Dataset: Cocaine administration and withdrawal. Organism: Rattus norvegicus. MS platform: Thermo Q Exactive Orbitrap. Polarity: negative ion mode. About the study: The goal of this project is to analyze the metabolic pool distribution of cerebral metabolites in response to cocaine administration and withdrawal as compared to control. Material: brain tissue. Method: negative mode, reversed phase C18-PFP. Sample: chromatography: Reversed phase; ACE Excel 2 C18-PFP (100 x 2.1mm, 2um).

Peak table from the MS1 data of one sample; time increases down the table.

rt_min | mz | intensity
2.66 | 907.5 | 1.2e4
2.66 | 241.1 | 7.7e3
2.66 | 254.1 | 6.1e3
2.67 | 938.3 | 8.8e3
2.68 | 387.2 | 1.3e4
2.68 | 892.4 | 1.3e4
2.68 | 337.1 | 6.7e3
2.68 | 485.2 | 5.6e3
2.68 | 271.1 | 2.1e4
2.68 | 871.2 | 6.1e3
2.69 | 486.1 | 1.8e4
2.69 | 870.6 | 7.8e3
2.69 | 986.7 | 6.8e3
2.69 | 472.2 | 5.7e3
2.70 | 571.3 | 1.6e4
2.70 | 373.2 | 1.5e4
2.70 | 916.8 | 1.2e4
2.70 | 522.2 | 9.0e3
2.70 | 952.9 | 6.1e3
2.71 | 471.3 | 9.0e3
2.71 | 788.0 | 6.0e3
2.72 | 436.1 | 3.4e4
2.72 | 222.5 | 2.3e4
2.72 | 206.8 | 1.4e4
2.72 | 882.5 | 8.4e3
2.72 | 838.2 | 6.2e3
2.72 | 916.4 | 5.6e3
2.72 | 338.1 | 2.0e4
2.72 | 814.3 | 1.3e4
2.73 | 206.6 | 2.7e4
2.73 | 304.1 | 8.8e3
2.73 | 198.3 | 5.8e3
2.73 | 107.1 | 5.7e3
2.74 | 873.2 | 1.2e4
2.74 | 437.2 | 9.8e3
2.74 | 511.9 | 9.7e3
2.74 | 917.7 | 6.2e3
2.75 | 378.2 | 2.0e4
2.75 | 242.2 | 1.7e4
2.75 | 335.3 | 1.1e4
